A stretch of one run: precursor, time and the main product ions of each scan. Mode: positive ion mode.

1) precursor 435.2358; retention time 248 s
435.238 100
319.151 28
433.252 28
333.169 22
377.200 22
161.056 18
249.142 18
215.126 18
371.223 18
404.712 18

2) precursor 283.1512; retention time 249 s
283.150 100
262.125 44
227.113 42
275.106 40
221.129 40
98.100 39
89.060 36
149.063 36
267.172 36
117.093 34

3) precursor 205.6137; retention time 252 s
203.114 100
194.106 76
176.095 55
185.104 50
195.119 30
172.117 29
164.984 27
127.054 26
141.091 26
147.046 26

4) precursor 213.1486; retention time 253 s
149.135 100
213.145 94
195.141 93
202.125 69
172.094 66
167.010 65
129.072 64
202.098 61
177.093 59
197.114 56

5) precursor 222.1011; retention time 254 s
213.111 100
180.072 89
125.097 86
209.042 84
222.105 81
213.102 80
169.074 74
98.000 72
139.005 72
155.063 72

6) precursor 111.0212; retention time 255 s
88.025 100
79.015 93
97.031 85
88.004 64
111.021 56
87.981 45
92.027 43
88.099 12

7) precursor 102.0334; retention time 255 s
88.024 100
79.018 84
97.028 44
100.033 26
80.016 24
91.030 19
84.960 18
83.115 14
79.061 9
92.127 5

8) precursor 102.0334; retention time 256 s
79.017 100
88.023 98
97.029 52
81.005 25
97.001 22
85.071 21
100.034 21
91.028 21
87.964 18
84.957 14

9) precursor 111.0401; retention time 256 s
88.025 100
100.036 94
88.006 89
109.017 89
99.017 86
102.038 74
92.004 71
97.005 69
100.016 68
82.022 67

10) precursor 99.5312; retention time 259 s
90.523 100
88.024 80
88.525 67

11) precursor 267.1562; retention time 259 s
267.160 100
212.112 36
257.078 32
115.001 31
216.107 31
187.072 30
241.042 29
123.108 28
247.121 27
163.047 26

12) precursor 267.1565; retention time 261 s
267.160 100
246.085 32
148.068 29
186.841 29
250.178 27
225.111 26
245.095 26
234.137 26
247.090 26
228.062 26

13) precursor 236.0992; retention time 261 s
236.099 100
209.048 72
227.069 50
125.096 47
154.098 38
97.102 35
141.022 32
179.032 32
191.012 32
199.133 31

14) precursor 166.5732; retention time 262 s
143.997 100
155.063 59
97.086 57
123.040 54
153.058 53
125.985 52
139.049 52
111.120 49
84.957 46
138.123 42

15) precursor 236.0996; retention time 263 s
236.101 100
227.059 34
209.046 28
231.038 28
222.090 27
207.247 25
97.099 24
141.086 24
191.037 24
190.979 24

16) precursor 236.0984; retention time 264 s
236.097 100
227.058 24
205.084 14
209.052 13
203.077 12
229.781 12
151.048 12
233.103 12
229.103 11
177.072 11

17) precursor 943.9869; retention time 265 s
943.998 100
511.247 39
353.029 33
882.716 31
235.106 30
844.659 30
447.254 29
646.422 27
120.080 27
425.150 27

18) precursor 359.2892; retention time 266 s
298.238 100
359.291 52
280.226 40
281.229 25
277.140 17
193.064 17
236.093 17
325.243 16
97.029 16
163.075 16

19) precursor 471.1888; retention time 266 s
471.186 100
469.181 84
469.271 47
121.103 37
315.236 31
283.101 30
227.061 29
469.223 29
301.184 29
163.012 27

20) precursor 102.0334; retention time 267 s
79.018 100
88.024 95
91.029 43
97.027 35
80.016 32
84.963 31
100.028 28
102.030 26
74.936 19
78.978 8

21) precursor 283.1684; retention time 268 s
107.049 100
218.016 37
274.130 37
227.032 34
239.158 33
169.092 32
233.039 31
123.082 31
215.891 30
108.052 29

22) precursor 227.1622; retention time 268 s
187.122 100
109.103 95
211.136 72
143.964 59
185.098 59
129.095 57
215.111 56
95.090 55
212.112 54
211.174 53

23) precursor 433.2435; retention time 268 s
227.131 100
415.227 86
245.140 79
397.222 78
388.204 51
206.100 44
416.228 42
139.051 41
422.987 40
153.050 37

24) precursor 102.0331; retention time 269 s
88.023 100
79.017 72
97.031 30
91.026 9
100.034 9
88.073 5
89.022 3

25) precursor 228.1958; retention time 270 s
228.199 100
175.147 54
194.160 46
211.169 39
193.165 38
129.097 37
204.114 36
95.088 35
133.108 35
203.097 34

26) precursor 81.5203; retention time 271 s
79.018 100
79.520 21
79.674 5

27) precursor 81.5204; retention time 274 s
79.018 100
79.036 58

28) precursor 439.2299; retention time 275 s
437.257 100
397.132 89
321.667 65
437.202 63
436.253 56
177.088 55
353.131 55
330.074 54
135.118 52
421.278 52

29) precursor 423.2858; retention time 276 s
240.233 100
423.288 81
241.235 28
421.209 22
296.159 13
241.107 12
206.195 12
232.053 12
421.263 11
221.086 11

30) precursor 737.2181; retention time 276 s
365.096 100
395.106 54
396.112 49
365.195 28
331.120 26
316.860 24
402.177 23
733.423 22
734.270 22
501.672 21

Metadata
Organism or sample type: Homo sapiens
Instrument: maXis
Study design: Molecular traces left on hands and phones were sampled from volunteers, repeated 4 months after a first collection. The study asks how stable personal skin and lifestyle chemistry is on hands and phones over time.
Time: 4 months after first collection (Time2)
Extract: ethanol-water (1:1)
Method: maXis Impact, ESI positive
Material: hand skin swab
Data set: Trace detection 10 volunteers 4 months later Time2
Repository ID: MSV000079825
